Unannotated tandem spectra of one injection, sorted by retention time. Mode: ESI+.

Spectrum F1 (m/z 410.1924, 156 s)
84.077	17
118.067	17
136.072	16
142.063	15
146.058	32
156.100	16
177.940	16
184.108	16
188.071	100
192.887	14
205.100	14
220.938	21
245.099	15
263.127	15
308.140	14
309.058	16
317.046	14
329.165	16

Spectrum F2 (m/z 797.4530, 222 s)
214.118	23
228.133	25
229.152	17
260.160	12
265.120	13
284.149	17
299.214	16
325.188	21
376.179	15
471.255	100
472.255	24
494.282	13
521.272	12
527.043	12
606.354	17
651.377	20
652.367	13
797.448	35

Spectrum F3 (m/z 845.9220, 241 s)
102.072	4
127.087	7
173.092	4
229.151	5
244.129	100
245.131	20
357.210	8
470.259	5
512.301	4
541.297	5
589.268	5
628.365	5
662.342	4
673.810	4
683.239	4
843.445	6
845.912	9
845.928	7

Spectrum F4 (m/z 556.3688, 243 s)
86.097	16
120.079	29
166.085	18
185.122	19
187.143	84
197.124	15
201.087	18
215.138	54
216.143	22
227.061	20
229.155	100
230.154	19
233.170	23
237.123	16
328.232	16
364.189	15
381.138	15
554.245	22

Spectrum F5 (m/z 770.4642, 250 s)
187.100	20
199.184	27
229.158	100
316.149	46
328.186	16
330.200	38
342.199	28
411.223	35
429.237	29
441.274	45
443.250	41
447.226	19
488.234	18
514.321	28
524.303	49
542.314	77
543.311	34
770.470	23

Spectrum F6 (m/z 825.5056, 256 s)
168.038	21
201.106	18
284.125	32
345.144	18
371.146	18
398.220	33
468.243	20
478.332	19
480.276	37
486.253	100
487.262	39
498.293	20
514.199	25
538.275	24
557.167	18
560.269	23
623.391	25
825.508	20

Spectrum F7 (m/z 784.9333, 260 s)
126.024	7
462.267	21
463.273	9
480.276	100
480.343	7
481.280	34
482.275	11
498.287	31
499.290	9
516.298	32
517.294	14
518.296	6
520.270	7
521.270	6
536.262	8
538.280	99
539.283	36
540.283	10

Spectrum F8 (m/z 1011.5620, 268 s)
126.023	11
335.238	7
461.259	9
462.268	10
464.275	10
478.258	11
479.269	8
480.278	27
481.281	11
481.343	8
482.274	8
496.272	100
497.276	24
498.280	21
499.290	13
514.284	23
515.288	19
884.546	8

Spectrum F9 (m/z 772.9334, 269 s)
337.250	10
372.269	7
405.195	8
460.253	9
463.270	6
475.280	6
478.265	28
479.261	10
480.276	15
481.281	12
496.272	100
497.275	41
498.279	20
499.285	8
514.281	42
515.286	20
516.284	10
536.258	7

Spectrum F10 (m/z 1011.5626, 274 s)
126.022	14
245.152	8
353.241	7
460.248	10
462.268	15
464.283	17
465.281	6
478.263	12
480.280	13
482.290	8
496.275	100
496.341	7
497.273	50
498.284	14
514.279	9
753.264	7
884.533	13
885.536	7

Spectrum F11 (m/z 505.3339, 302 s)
72.971	10
81.029	12
120.080	10
130.064	11
135.118	12
136.079	11
142.006	10
143.117	11
190.062	11
197.095	12
203.143	15
223.089	10
349.211	10
360.715	10
374.096	10
394.273	10
439.278	10
505.332	100

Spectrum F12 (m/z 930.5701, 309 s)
254.727	11
355.258	18
379.293	12
464.289	21
465.280	14
466.279	15
480.277	11
486.263	24
500.305	17
504.271	37
504.366	13
522.286	100
523.287	44
524.284	19
534.315	12
538.251	15
540.324	11
544.264	13

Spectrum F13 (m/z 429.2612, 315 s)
95.090	24
105.019	17
121.106	14
122.108	13
131.116	16
133.102	12
147.116	12
181.097	12
186.133	13
207.112	17
211.151	15
215.189	12
248.149	15
252.186	20
302.254	12
353.238	21
413.302	12
429.258	100

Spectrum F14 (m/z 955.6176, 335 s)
140.068	79
355.256	20
373.274	28
374.275	16
377.322	23
395.326	48
413.340	75
414.344	25
431.351	26
476.284	15
493.298	100
511.305	62
512.315	24
543.400	19
547.326	18
857.665	17
858.649	16
875.676	28

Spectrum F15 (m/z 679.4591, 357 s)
118.002	11
149.008	11
201.964	9
233.079	10
243.138	11
313.157	9
321.728	10
329.115	9
337.236	10
349.166	13
353.189	11
353.855	10
486.978	11
501.297	12
551.247	9
615.368	10
641.287	9
679.456	100

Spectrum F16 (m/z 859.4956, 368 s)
86.116	8
208.933	7
289.176	5
367.265	6
380.669	6
411.134	6
414.220	6
437.192	100
438.199	28
439.198	11
440.208	6
468.315	8
494.053	9
558.302	7
571.227	6
705.078	7
735.443	7
798.390	6

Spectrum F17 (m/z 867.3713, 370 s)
95.908	3
110.081	3
227.115	4
268.256	3
281.124	3
315.137	3
371.088	3
437.192	7
438.196	3
452.339	3
453.167	100
453.325	3
453.367	3
454.170	22
454.233	6
455.160	11
490.300	5
820.012	3

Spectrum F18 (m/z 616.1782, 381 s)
104.107	4
168.869	4
184.081	4
219.084	4
237.146	4
252.986	4
315.325	4
357.278	6
439.217	4
555.173	4
556.176	4
557.167	24
558.165	13
559.179	4
596.322	4
614.186	5
614.477	4
616.177	100

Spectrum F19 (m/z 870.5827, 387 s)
104.106	4
115.086	5
127.875	5
187.228	5
215.961	6
310.731	5
337.272	100
338.277	43
427.324	5
477.310	5
478.291	42
479.295	7
484.253	5
485.321	5
499.213	5
500.253	5
542.322	8
616.177	4

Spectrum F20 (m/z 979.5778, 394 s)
184.070	9
287.240	15
306.280	12
337.274	39
337.329	11
361.279	33
460.281	26
461.290	10
478.295	72
479.293	32
480.292	14
484.281	15
500.267	15
502.293	100
503.293	28
504.305	11
520.342	21
522.341	12

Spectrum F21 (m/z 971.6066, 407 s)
104.104	4
104.118	6
184.075	12
216.221	4
275.912	4
299.107	3
381.161	3
418.092	3
459.247	9
460.258	4
478.330	5
496.338	67
497.346	11
516.419	3
516.992	3
518.321	100
519.322	39
520.329	10

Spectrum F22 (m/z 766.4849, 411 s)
104.106	49
105.112	14
184.073	22
185.078	8
496.337	46
497.339	27
498.331	9
504.319	8
515.315	12
518.320	100
519.323	35
521.336	9
522.354	18
523.353	10
536.369	8
544.329	15
545.347	8
763.469	9

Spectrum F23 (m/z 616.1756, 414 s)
87.043	30
280.983	16
337.895	12
339.282	13
369.955	16
435.341	15
457.218	14
458.507	15
460.242	14
473.374	13
478.339	14
519.259	13
532.818	13
554.466	12
557.162	57
558.160	34
614.420	13
616.174	100

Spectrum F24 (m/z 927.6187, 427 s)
106.134	6
279.095	8
291.107	7
292.295	13
317.333	6
422.662	7
446.304	6
462.224	6
464.312	100
465.316	25
467.705	6
473.281	7
510.363	6
513.231	7
532.343	14
533.348	8
747.260	8
891.234	7

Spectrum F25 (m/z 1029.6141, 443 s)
184.074	19
341.245	13
341.307	16
360.886	12
461.277	11
482.322	25
488.358	11
504.307	100
505.310	33
508.294	11
524.366	13
539.198	10
546.349	72
547.345	31
548.298	82
549.295	13
550.321	11
570.285	12

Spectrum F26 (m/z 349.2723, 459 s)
85.880	9
96.893	11
117.069	9
118.076	9
123.078	23
124.087	10
125.083	9
136.074	10
147.119	10
149.129	10
179.144	100
180.146	26
181.145	11
194.117	14
205.154	9
264.907	10
267.114	10
293.213	11

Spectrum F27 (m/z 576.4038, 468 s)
103.881	37
104.104	76
122.999	46
147.077	33
162.972	35
182.084	42
184.072	100
185.069	33
215.109	37
242.288	33
266.170	37
307.025	39
341.318	40
388.226	35
455.401	35
496.149	36
558.387	34
573.349	33

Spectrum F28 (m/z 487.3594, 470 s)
107.964	12
121.100	14
176.065	12
189.164	10
214.029	13
264.305	9
275.091	11
287.128	11
289.203	11
368.253	10
379.294	12
412.272	14
418.918	9
423.254	11
442.200	9
443.827	9
445.248	12
487.360	100

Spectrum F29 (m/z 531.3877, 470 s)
143.022	14
150.948	15
158.975	12
181.024	13
223.948	14
242.282	14
247.877	14
264.247	13
305.095	13
310.178	12
363.170	15
404.999	18
417.182	12
429.275	13
443.254	12
487.220	12
529.351	13
531.388	100

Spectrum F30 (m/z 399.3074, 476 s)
96.081	11
98.980	10
101.060	10
119.080	12
133.102	13
151.085	12
187.111	9
189.137	10
195.118	9
203.180	9
264.098	8
284.768	10
308.091	11
321.321	10
331.919	9
365.142	9
374.235	10
399.308	100

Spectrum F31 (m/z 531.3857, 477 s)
123.079	12
138.972	11
166.985	13
167.027	14
176.990	13
181.166	11
183.038	13
203.098	11
230.141	12
233.106	11
271.099	13
272.984	10
275.206	16
339.103	12
358.168	13
416.427	13
520.320	14
531.384	100

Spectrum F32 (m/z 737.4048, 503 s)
184.070	12
185.080	15
186.061	10
195.180	10
262.995	10
327.142	11
334.798	10
338.335	10
378.342	10
379.344	10
388.991	10
389.317	10
391.190	100
392.195	24
393.188	19
643.505	10
735.431	11
735.489	12

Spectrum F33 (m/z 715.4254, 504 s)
206.235	5
214.125	4
229.130	5
237.038	4
243.069	5
264.272	4
368.199	4
368.963	4
369.066	5
369.207	100
370.210	17
380.898	4
382.176	5
385.169	7
391.186	15
403.205	4
404.212	6
631.155	5

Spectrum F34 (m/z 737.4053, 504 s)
120.087	16
184.075	21
270.324	17
279.035	14
303.302	13
313.288	12
325.268	14
349.237	12
367.197	13
379.340	19
391.189	100
392.191	31
393.183	13
395.277	15
432.857	12
735.395	16
735.485	21
735.539	12

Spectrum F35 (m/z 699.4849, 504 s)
184.072	14
197.081	6
276.910	6
299.069	6
300.167	6
351.224	6
358.270	6
367.194	7
368.197	13
369.207	100
369.274	6
370.208	32
370.270	6
373.211	74
374.216	15
375.218	7
400.754	8
540.325	7

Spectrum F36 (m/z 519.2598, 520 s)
95.086	8
104.108	15
145.009	9
181.019	9
184.069	21
201.131	10
292.223	12
313.271	12
351.428	9
364.180	14
376.072	26
394.992	9
415.211	8
419.264	8
459.247	26
460.273	8
517.371	10
519.261	100

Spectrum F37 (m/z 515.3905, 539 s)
95.086	16
179.013	14
183.109	11
184.119	14
191.185	12
209.980	14
217.015	12
240.266	11
273.077	13
277.089	11
313.278	11
355.180	13
360.286	12
366.230	12
379.274	14
399.279	13
510.901	12
515.391	100

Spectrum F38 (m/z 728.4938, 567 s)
117.091	13
184.072	20
186.125	10
203.132	14
215.141	10
261.176	10
313.189	11
349.248	9
361.055	12
365.260	10
458.708	9
542.322	11
569.617	9
685.435	100
685.516	11
686.438	41
687.442	19
728.492	9

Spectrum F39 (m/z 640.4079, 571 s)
77.956	16
81.063	16
87.043	17
89.061	15
162.931	14
172.139	18
175.135	15
178.108	13
185.123	19
200.122	16
229.138	35
279.234	16
341.244	13
401.331	13
413.277	13
531.310	14
599.324	16
640.411	100

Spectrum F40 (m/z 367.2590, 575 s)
90.975	29
183.181	20
184.887	24
191.022	28
195.993	17
222.266	28
230.992	13
247.082	16
270.304	34
321.189	19
324.325	100
324.726	26
325.332	13
349.333	22
354.793	24

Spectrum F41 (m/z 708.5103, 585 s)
185.091	8
284.807	11
319.141	8
389.249	7
439.197	9
495.268	34
495.361	9
496.269	15
551.329	100
552.330	19
553.340	12
607.390	98
607.518	8
608.396	35
609.398	8
663.450	55
664.455	31
665.456	14

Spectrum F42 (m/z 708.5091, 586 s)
131.032	9
137.103	10
439.201	11
495.261	60
495.338	11
496.267	18
528.719	9
551.323	80
551.411	17
552.330	25
607.387	92
607.465	17
608.392	42
609.392	12
663.451	100
664.456	36
665.469	13
688.477	10

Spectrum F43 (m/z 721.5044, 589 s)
147.102	11
184.073	24
193.110	12
389.249	11
400.268	11
465.738	11
495.265	48
531.278	12
551.328	48
552.329	11
604.821	13
607.389	22
608.389	17
609.407	11
632.407	10
663.451	28
664.468	13
685.432	100

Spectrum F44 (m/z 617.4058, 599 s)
140.905	36
157.122	25
158.970	25
190.940	22
216.918	31
284.814	24
369.195	23
400.726	22
403.724	23
416.046	25
434.293	24
448.248	26
500.885	25
561.317	23
599.768	23
614.505	23
615.587	38
617.400	100

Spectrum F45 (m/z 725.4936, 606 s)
87.045	17
140.066	9
145.090	9
149.137	9
185.118	8
203.129	20
229.142	8
273.185	9
294.931	9
481.310	8
615.083	8
663.454	10
664.462	11
681.558	8
685.436	100
686.440	75
686.503	17
687.440	18

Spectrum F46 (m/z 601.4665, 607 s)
109.969	10
133.104	11
171.111	8
182.867	11
200.875	11
226.992	10
233.161	9
250.970	9
259.134	9
277.132	8
400.989	8
432.246	16
458.364	9
525.253	9
533.311	9
557.444	8
599.451	13
601.463	100

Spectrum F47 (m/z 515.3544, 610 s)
118.091	10
133.099	11
140.068	10
147.123	12
190.010	10
244.894	13
283.268	13
284.829	14
312.978	12
318.796	12
346.971	13
372.215	11
477.015	13
497.453	10
507.783	17
513.412	100
513.487	12
515.351	53

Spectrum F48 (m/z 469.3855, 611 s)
135.003	16
140.961	12
184.885	16
191.025	17
201.047	13
212.236	12
243.130	16
310.220	12
345.233	10
347.786	12
356.091	10
371.376	11
375.109	10
407.178	13
417.349	13
466.468	11
467.314	14
469.388	100

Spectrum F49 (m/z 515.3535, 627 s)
160.973	12
190.893	11
242.842	14
247.054	14
278.178	13
283.263	12
286.327	10
345.151	11
363.795	11
372.169	15
383.175	12
405.931	13
408.784	11
426.799	23
473.120	11
473.271	11
513.275	13
515.354	100

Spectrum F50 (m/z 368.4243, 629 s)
85.066	6
106.074	6
167.165	4
183.190	6
184.889	5
186.190	5
197.056	4
201.958	4
208.907	4
217.079	6
227.178	5
267.280	5
284.299	5
286.303	4
324.327	18
325.325	4
335.154	5
368.423	100

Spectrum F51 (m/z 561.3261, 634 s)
80.947	16
108.053	14
158.964	18
201.010	14
202.009	15
206.895	16
282.277	16
309.322	13
310.314	24
330.209	19
457.280	23
504.479	16
516.319	16
527.638	14
555.831	17
559.384	88
559.521	100
561.325	75

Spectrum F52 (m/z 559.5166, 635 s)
90.977	12
135.003	10
140.120	10
158.962	10
176.060	10
184.880	10
221.012	12
222.917	9
296.942	11
314.986	10
412.260	10
457.280	11
497.723	12
515.316	18
517.332	9
536.358	10
557.449	10
559.521	100

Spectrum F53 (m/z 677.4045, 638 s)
80.948	14
82.944	12
157.103	12
200.123	13
203.121	11
229.151	12
241.030	14
274.254	11
282.065	11
284.819	21
295.191	13
311.159	12
344.786	12
369.356	11
551.336	20
635.962	11
675.496	14
677.404	100

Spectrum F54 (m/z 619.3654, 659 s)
158.960	13
176.066	13
216.922	13
222.977	14
226.876	12
263.167	14
263.200	23
273.120	13
313.180	22
359.133	13
383.184	12
471.338	17
553.391	17
583.107	13
584.480	14
589.383	13
617.402	30
619.367	100

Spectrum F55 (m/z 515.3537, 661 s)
85.098	14
135.002	14
163.074	13
190.902	13
202.980	12
208.956	12
216.073	13
218.917	14
337.806	15
340.177	13
347.131	15
363.792	16
411.365	14
453.779	12
456.052	15
469.321	13
512.489	14
515.358	100

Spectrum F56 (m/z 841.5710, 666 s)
68.005	56
200.123	99
201.116	59
203.127	100
204.133	65
229.141	87
258.160	64
316.069	63
319.210	61
374.241	56
375.250	59
417.251	69
563.380	62
603.412	63
611.398	56
673.927	61
838.570	57
841.578	98

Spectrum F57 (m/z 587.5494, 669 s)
80.950	5
117.093	6
175.155	5
184.891	5
215.142	5
226.993	5
252.882	5
283.282	5
300.309	5
329.199	5
345.418	5
384.040	5
404.200	5
411.269	6
434.966	5
450.858	5
574.903	5
587.550	100

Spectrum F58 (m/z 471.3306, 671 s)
90.978	12
111.004	12
149.020	14
156.096	11
174.015	15
174.992	14
175.034	11
176.068	12
201.993	12
203.085	13
362.800	13
365.205	13
371.228	15
425.287	13
445.338	12
468.313	13
469.385	17
471.327	100

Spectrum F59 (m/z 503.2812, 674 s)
90.976	11
132.010	11
162.997	18
165.011	13
176.063	13
184.893	28
185.887	14
197.992	15
213.012	15
296.907	12
303.288	14
311.208	12
319.091	12
399.233	11
457.280	21
457.363	12
501.346	13
503.278	100

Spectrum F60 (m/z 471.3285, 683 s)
135.000	10
176.073	12
190.904	10
198.921	12
208.996	15
242.284	10
242.845	12
244.912	12
254.975	10
264.964	11
269.038	10
269.990	10
305.247	13
333.264	9
342.206	10
393.192	12
399.302	9
471.327	100

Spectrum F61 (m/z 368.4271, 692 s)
90.976	8
111.125	9
116.053	8
125.027	9
135.003	8
162.998	8
183.186	9
184.170	8
185.887	18
213.112	8
242.840	8
254.285	9
309.130	8
324.325	36
335.039	8
341.069	9
365.843	9
368.426	100

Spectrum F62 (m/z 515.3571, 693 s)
88.998	11
135.001	13
158.970	11
163.054	13
184.882	13
188.024	12
193.139	13
203.062	11
216.834	16
218.926	13
226.948	13
228.225	12
426.796	12
469.307	13
469.342	19
469.374	17
513.407	19
515.357	100

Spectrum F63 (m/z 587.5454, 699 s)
51.905	11
99.079	11
117.088	12
148.956	10
158.964	11
192.963	12
200.953	12
216.923	11
226.948	10
256.990	12
296.006	12
352.897	12
389.103	12
400.804	10
465.054	10
521.099	12
585.524	12
587.545	100

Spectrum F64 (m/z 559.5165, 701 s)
82.934	10
128.951	9
135.000	9
158.965	10
175.035	10
176.065	17
193.002	20
200.911	9
216.923	12
226.954	27
261.967	9
264.269	15
287.154	10
430.312	11
515.327	23
515.393	12
557.459	13
559.511	100

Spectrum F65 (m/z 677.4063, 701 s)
138.064	10
152.024	10
158.972	10
226.875	11
226.943	10
286.171	10
334.331	10
371.214	11
384.923	11
425.214	10
473.828	10
494.387	10
631.352	10
632.405	11
640.394	12
651.768	11
675.441	17
677.401	100

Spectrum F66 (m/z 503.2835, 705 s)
93.065	16
132.991	19
137.019	18
168.081	16
176.063	25
179.069	16
268.963	15
282.074	17
317.895	23
334.833	16
341.192	20
353.010	18
403.228	16
457.280	42
458.281	16
501.333	19
501.454	16
503.281	100

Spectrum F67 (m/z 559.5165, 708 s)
90.975	18
162.049	17
218.915	19
218.966	15
221.057	14
233.085	16
252.960	18
265.029	16
295.088	15
326.998	16
371.172	16
374.185	16
410.321	17
515.319	23
520.357	15
533.282	19
557.455	16
559.519	100

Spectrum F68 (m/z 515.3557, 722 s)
80.950	14
90.980	13
98.923	14
158.962	10
210.061	12
226.950	9
240.963	12
252.879	10
256.263	18
301.167	9
390.200	10
400.253	10
411.268	11
431.234	12
431.387	9
470.323	9
512.313	8
515.354	100

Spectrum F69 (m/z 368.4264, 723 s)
75.054	6
86.106	7
90.976	6
122.104	6
130.097	7
162.131	7
163.001	5
163.147	5
176.073	7
184.173	8
184.192	6
184.894	6
215.175	8
323.182	7
324.326	36
325.326	14
347.191	5
368.427	100

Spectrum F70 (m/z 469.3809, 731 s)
90.979	78
140.981	73
158.963	79
176.080	73
184.889	75
226.948	81
230.997	81
242.075	84
283.078	88
287.185	73
343.021	79
343.235	100
399.276	85
400.986	91
452.240	81
466.250	81
466.542	90
467.419	82

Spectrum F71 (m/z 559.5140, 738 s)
85.066	18
90.974	17
115.075	20
148.031	17
149.022	20
163.035	14
184.884	15
216.924	19
226.950	19
244.807	18
280.278	14
330.846	15
352.804	14
443.232	16
515.327	45
545.762	20
557.438	16
559.514	100

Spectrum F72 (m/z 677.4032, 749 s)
117.963	9
134.998	11
166.154	11
173.063	9
201.955	10
210.948	10
226.951	16
227.957	11
242.931	11
258.906	11
268.975	9
346.896	10
397.425	15
435.287	13
443.148	10
551.325	10
632.416	9
677.404	100

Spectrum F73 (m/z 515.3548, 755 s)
111.104	10
162.055	12
172.983	8
175.002	11
176.070	14
184.891	10
184.918	12
214.117	8
222.979	11
226.954	10
227.784	8
252.872	10
256.256	12
283.271	12
379.786	9
469.314	17
513.369	9
515.357	100

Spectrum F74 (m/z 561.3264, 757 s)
158.964	17
163.003	19
176.066	12
184.899	15
216.137	12
232.016	15
243.947	16
253.983	18
281.301	13
310.841	15
353.033	12
356.917	15
380.744	14
436.995	12
515.313	15
559.380	60
559.517	100
559.580	12

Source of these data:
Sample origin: Mus musculus
MS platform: maXis
Method: C18 reverse phase, ESI positive, maXis impact HD
Genotype: specific pathogen free
Material: duodenum tissue
Extract: methanol-water (7:3)
Data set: GF vs. SPF Mouse Duodenum
